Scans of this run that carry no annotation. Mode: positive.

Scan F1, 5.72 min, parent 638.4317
(88.1123 27) / (279.1096 2) / (335.1824 7) / (453.1271 6) / (509.1875 30) / (565.2219 5) /
(565.2361 20) / (621.3067 97) / (621.3483 7) / (638.4344 100)

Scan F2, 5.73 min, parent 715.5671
(166.0689 2) / (184.0712 36) / (337.2547 1) / (369.3468 2) / (715.5720 100)

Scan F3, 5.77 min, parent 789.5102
(173.1555 21) / (184.0725 100) / (219.1751 60) / (313.2780 28) / (331.1868 22) / (369.3576 29) /
(370.3515 29) / (391.2802 24) / (399.3039 16) / (421.1787 80) / (502.3460 18) / (604.5490 29) /
(623.3115 40) / (667.2230 21) / (726.8599 32) / (729.4521 86) / (729.4877 32) / (747.3826 11) /
(754.5377 33) / (758.2057 11) / (772.4979 22)

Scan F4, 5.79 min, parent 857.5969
(74.0995 3) / (104.1051 2) / (184.0733 4) / (219.1737 4) / (369.3610 1) / (444.2096 2) /
(532.2667 6) / (579.3853 2) / (603.2726 3) / (603.3011 4) / (629.9039 4) / (644.3440 3) /
(666.4703 1) / (756.5593 18) / (762.5197 11) / (774.5371 1) / (779.5532 1) / (780.5131 2) /
(797.3356 3) / (797.5292 4) / (804.5283 3) / (813.4775 2) / (813.5176 11) / (827.0292 3) /
(827.4697 2) / (827.5428 2) / (839.5980 3) / (839.6223 7) / (839.6459 4) / (839.6818 2) /
(857.6061 100)

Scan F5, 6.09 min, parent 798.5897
(113.1327 2) / (149.0235 18) / (167.0346 7) / (261.1501 4) / (279.1578 9) / (391.2835 100) /
(408.3104 3) / (798.5847 21)

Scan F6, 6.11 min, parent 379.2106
(55.0564 4) / (71.0859 3) / (101.0589 8) / (113.1332 3) / (119.0753 14) / (149.0224 49) /
(154.9336 26) / (172.9406 17) / (196.9410 4) / (214.9533 100) / (232.9637 31) / (249.0805 10) /
(256.9644 44) / (258.9414 11) / (258.9736 2) / (274.9700 13) / (274.9875 8) / (275.0064 8) /
(276.9517 5) / (276.9652 5) / (319.0043 21) / (379.2133 27)

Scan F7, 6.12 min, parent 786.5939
(149.0248 1) / (149.1348 1) / (177.0904 1) / (182.1654 1) / (184.0726 13) / (184.0950 1) /
(189.1598 1) / (203.1801 1) / (213.0955 1) / (223.1079 1) / (233.2232 2) / (364.1848 1) /
(365.1989 2) / (367.3332 1) / (367.3474 2) / (368.3214 1) / (369.3522 26) / (379.2030 3) /
(379.2227 2) / (383.2022 1) / (391.2795 1) / (396.2440 3) / (401.1990 1) / (449.3240 1) /
(633.4652 1) / (661.0988 1) / (661.1268 1) / (733.5301 1) / (733.5562 2) / (751.5451 4) /
(751.5573 2) / (768.5919 4) / (769.5220 3) / (786.5975 100)

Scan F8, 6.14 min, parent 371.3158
(59.0636 71) / (88.1080 7) / (95.0885 5) / (106.0703 8) / (109.0946 8) / (123.0824 5) /
(129.0545 82) / (147.0664 9) / (161.1251 20) / (162.1335 7) / (166.9490 7) / (172.9399 13) /
(178.9976 7) / (191.0132 14) / (192.1863 11) / (241.1788 24) / (249.0437 16) / (257.1943 8) /
(259.1900 16) / (266.9972 13) / (268.2644 100) / (268.9731 38) / (353.2834 24) / (354.3335 44) /
(354.3653 16) / (371.3157 56)

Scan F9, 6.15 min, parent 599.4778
(59.0623 3) / (149.0190 3) / (161.1313 2) / (262.2584 4) / (369.3499 32) / (369.3789 3) /
(370.3545 100) / (398.3830 7) / (539.3714 3) / (582.4605 14) / (599.4861 66)

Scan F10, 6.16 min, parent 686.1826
(104.1063 3) / (205.0851 2) / (207.0332 6) / (223.0595 10) / (266.9998 15) / (281.0475 19) /
(281.0614 8) / (297.0757 11) / (299.0610 5) / (341.0202 10) / (355.0682 79) / (367.3408 4) /
(369.3481 10) / (371.0955 69) / (384.3517 3) / (385.3416 8) / (429.0776 7) / (429.1035 14) /
(445.1060 6) / (669.1483 10) / (686.1871 100)

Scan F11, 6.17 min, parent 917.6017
(163.1153 1) / (217.1636 1) / (219.1716 26) / (564.3246 29) / (580.3241 2) / (591.2205 7) /
(612.9348 9) / (613.8961 5) / (743.4609 13) / (799.5161 49) / (857.5157 25) / (857.5447 6) /
(886.5157 3) / (886.5788 3) / (917.5956 100)

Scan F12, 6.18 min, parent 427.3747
(139.1118 13) / (149.0232 10) / (185.1189 100) / (287.1332 19) / (308.1463 44) / (315.2568 20) /
(323.0350 50) / (341.0303 41) / (427.3765 17)

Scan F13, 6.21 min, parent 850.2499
(221.0842 1) / (223.0633 4) / (267.0006 3) / (268.9821 1) / (281.0517 7) / (285.0116 1) /
(297.0836 4) / (299.0599 1) / (324.9845 1) / (341.0173 9) / (353.9303 1) / (355.0699 37) /
(359.0257 1) / (371.1005 29) / (389.1078 1) / (415.0310 1) / (429.0879 16) / (445.1169 20) /
(463.1247 1) / (503.1098 5) / (519.1324 3) / (577.1281 3) / (799.1848 1) / (815.2112 15) /
(847.5461 1) / (850.2465 100)

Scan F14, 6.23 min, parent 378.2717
(86.0982 4) / (104.1047 3) / (107.0876 2) / (118.9166 3) / (136.9299 2) / (162.9493 15) /
(172.9318 1) / (180.9534 4) / (185.0821 7) / (222.0143 5) / (246.1508 8) / (256.9608 21) /
(257.9691 36) / (264.2679 14) / (274.9816 16) / (275.9728 9) / (298.9850 2) / (361.2378 6) /
(369.2639 31) / (378.2719 100)

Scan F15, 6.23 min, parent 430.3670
(85.1013 1) / (88.1202 2) / (100.1145 1) / (123.0709 2) / (136.0740 10) / (164.0719 27) /
(166.0867 6) / (166.1015 4) / (177.0897 2) / (189.0904 3) / (361.7771 1) / (413.2485 5) /
(413.3489 2) / (430.3678 100)

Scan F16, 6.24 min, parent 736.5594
(161.1348 1) / (184.0706 4) / (185.0716 2) / (333.2031 5) / (369.3445 7) / (369.3611 1) /
(370.3505 7) / (383.3333 14) / (383.3549 1) / (384.3346 3) / (414.4975 4) / (469.8138 3) /
(516.5293 3) / (534.5104 9) / (629.2437 1) / (701.5674 3) / (719.5360 4) / (719.5686 7) /
(736.5614 100)

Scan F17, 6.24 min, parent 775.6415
(184.0718 26) / (371.3541 2) / (385.2179 4) / (407.2072 2) / (580.5428 3) / (717.5894 100) /
(757.5571 4) / (757.5718 6) / (758.5609 13) / (758.5804 8)

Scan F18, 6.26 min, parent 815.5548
(184.0741 9) / (369.3508 1) / (458.2333 3) / (458.2513 1) / (478.3474 1) / (524.3516 1) /
(559.2928 1) / (651.4230 1) / (666.4453 1) / (696.4498 1) / (738.4351 1) / (746.5188 1) /
(755.5540 2) / (756.4749 1) / (756.4946 1) / (780.5508 2) / (782.5334 1) / (782.5668 3) /
(782.5885 1) / (797.5423 1) / (811.7525 1) / (812.9553 1) / (815.5535 100)

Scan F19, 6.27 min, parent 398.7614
(86.0972 3) / (125.0025 3) / (163.0147 4) / (181.0302 2) / (256.9625 2) / (295.1987 4) /
(313.2064 5) / (319.1939 100) / (337.2035 16) / (338.9645 4) / (398.7601 35)

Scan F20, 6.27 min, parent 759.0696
(86.0978 2) / (125.0004 4) / (184.0736 100) / (185.0758 3) / (756.1375 3)

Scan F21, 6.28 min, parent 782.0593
(125.0005 2) / (146.9833 3) / (184.0733 100) / (575.4947 3) / (576.5099 4) / (597.4837 4) /
(598.4866 18) / (621.4782 2) / (721.4862 4) / (722.4791 21) / (758.5609 10) / (759.5778 8) /
(780.5506 14) / (782.0521 9)

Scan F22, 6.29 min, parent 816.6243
(184.0733 13) / (758.5674 100) / (816.6171 20)

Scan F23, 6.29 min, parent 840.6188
(184.0741 11) / (780.5483 2) / (782.5688 100) / (840.6185 20)

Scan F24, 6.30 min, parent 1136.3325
(184.0755 1) / (368.2415 2) / (720.5510 7) / (721.5546 3) / (728.0394 2) / (758.5671 19) /
(758.6057 1) / (759.5789 7) / (760.5892 6) / (777.5461 3) / (780.5273 2) / (781.5261 2) /
(782.5740 2) / (804.5557 2) / (1136.3324 100)

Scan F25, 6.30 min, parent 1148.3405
(184.0753 6) / (502.3283 4) / (597.4752 3) / (721.4637 9) / (758.5657 100) / (759.5541 9) /
(759.5760 3) / (780.5456 83) / (781.5440 16) / (1148.3285 95)

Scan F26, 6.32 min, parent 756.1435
(124.9980 7) / (161.1285 8) / (184.0742 100) / (185.0754 8) / (333.2036 11) / (366.1342 12) /
(367.3321 8) / (368.3370 32) / (369.3553 84) / (370.3586 58) / (371.3572 16) / (384.3442 16) /
(579.5276 20) / (659.4944 11) / (703.5475 22) / (720.5814 22) / (721.5819 22)

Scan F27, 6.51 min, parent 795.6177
(579.5327 100) / (778.5533 17) / (784.5773 3)

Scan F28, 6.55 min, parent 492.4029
(102.1280 100) / (251.0496 16) / (307.1111 18) / (363.1682 33) / (419.2373 15) / (419.2531 3) /
(475.2932 41) / (492.4004 40)

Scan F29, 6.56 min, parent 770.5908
(135.1136 2) / (147.1151 2) / (161.1309 3) / (184.0705 2) / (215.1740 2) / (257.2246 2) /
(287.2759 2) / (313.1778 2) / (331.1962 3) / (349.1981 4) / (367.2103 7) / (367.3422 3) /
(369.3518 67) / (370.3564 3) / (385.2215 4) / (401.1990 1) / (668.2148 2) / (668.2391 4) /
(699.5246 3) / (717.5369 3) / (735.5477 8) / (770.5828 100)

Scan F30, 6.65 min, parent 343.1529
(77.0398 5) / (88.1106 19) / (105.0338 9) / (105.0388 15) / (163.0768 37) / (240.2312 100) /
(244.9978 9) / (343.1493 11)

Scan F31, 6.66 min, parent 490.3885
(83.0910 5) / (100.1128 50) / (371.2403 15) / (490.3854 100)

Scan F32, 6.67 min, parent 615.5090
(59.0635 30) / (266.9995 4) / (370.3549 4) / (550.3369 3) / (564.3578 8) / (580.3507 6) /
(615.5005 100)

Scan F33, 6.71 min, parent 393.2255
(57.0730 4) / (58.0750 3) / (59.0641 2) / (71.0883 5) / (113.1326 4) / (114.1355 2) /
(121.0287 2) / (122.0282 2) / (149.0233 100) / (150.0270 86) / (151.0294 53) / (167.0352 11) /
(168.0381 14) / (169.0393 12) / (263.1527 5) / (279.1597 4) / (280.1619 7) / (281.1700 12) /
(393.2256 3)

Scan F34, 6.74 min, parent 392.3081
(57.0728 2) / (71.0872 4) / (113.1343 3) / (149.0235 100) / (150.0262 49) / (167.0340 14) /
(168.0367 8) / (262.1541 3) / (279.1585 4) / (280.1646 8)

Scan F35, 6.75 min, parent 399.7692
(55.0546 2) / (86.0978 4) / (125.0042 5) / (147.1244 3) / (181.0272 2) / (295.1884 10) /
(295.1982 6) / (313.2068 5) / (320.2041 3) / (321.2104 100) / (322.2200 3) / (339.2232 33) /
(382.4014 9) / (399.7710 33)

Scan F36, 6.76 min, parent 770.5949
(121.1017 1) / (147.1191 1) / (149.1312 1) / (161.1334 1) / (175.1511 1) / (184.0733 15) /
(185.0824 1) / (243.2100 1) / (249.1067 1) / (259.2457 1) / (349.2049 3) / (367.2097 1) /
(367.3366 2) / (369.3521 31) / (370.3541 3) / (371.3517 1) / (371.3762 1) / (385.2263 1) /
(402.2067 1) / (577.5282 1) / (699.5327 1) / (717.5132 1) / (717.5601 1) / (735.5418 2) /
(735.5722 2) / (752.5981 1) / (753.5524 1) / (758.5404 1) / (760.5750 6) / (760.6078 1) /
(761.5955 5) / (762.5811 3) / (763.5679 1) / (763.5995 1) / (770.5943 100)

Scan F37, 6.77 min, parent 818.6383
(184.0728 16) / (760.5838 100) / (818.6266 35)

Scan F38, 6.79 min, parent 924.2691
(221.0832 1) / (223.0630 2) / (266.9987 2) / (281.0505 5) / (285.0074 1) / (297.0825 2) /
(299.0620 1) / (341.0182 6) / (355.0695 22) / (359.0263 1) / (371.1001 22) / (415.0335 1) /
(429.0876 18) / (445.1198 13) / (503.1071 3) / (519.1385 3) / (577.1229 1) / (593.1554 1) /
(651.1480 1) / (889.2297 12) / (924.2679 100)

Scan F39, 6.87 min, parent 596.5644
(59.0630 6) / (119.0857 2) / (147.1158 2) / (175.1470 5) / (189.1613 2) / (193.0888 6) /
(215.1739 4) / (257.2300 3) / (259.2442 3) / (264.2686 2) / (287.2835 3) / (369.3506 100) /
(381.3501 4) / (383.3304 3) / (579.4369 8) / (596.5690 48)

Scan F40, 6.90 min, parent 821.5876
(146.9812 3) / (184.0728 21) / (506.3559 2) / (526.3179 4) / (625.5274 4) / (626.5100 5) /
(627.5499 3) / (649.5206 17) / (650.5146 2) / (650.5386 2) / (651.5155 2) / (749.5106 2) /
(750.5107 6) / (762.5869 3) / (763.5874 5) / (773.5061 14) / (773.5721 3) / (774.5112 8) /
(775.5070 2) / (786.5807 3) / (787.5963 3) / (808.5802 28) / (809.5844 44) / (810.5959 100) /
(811.6010 8) / (812.5787 2) / (813.5969 3) / (818.5994 2)

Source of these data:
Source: Rattus norvegicus
Study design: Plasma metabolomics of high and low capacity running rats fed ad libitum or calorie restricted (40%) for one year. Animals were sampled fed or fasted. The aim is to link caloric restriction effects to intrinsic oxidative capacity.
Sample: feeding state: Fast; method: reversed phase LC-QTOF; material: plasma; time: 52 weeks of diet; genotype: high capacity runner; treatment: caloric restriction 40%
Title: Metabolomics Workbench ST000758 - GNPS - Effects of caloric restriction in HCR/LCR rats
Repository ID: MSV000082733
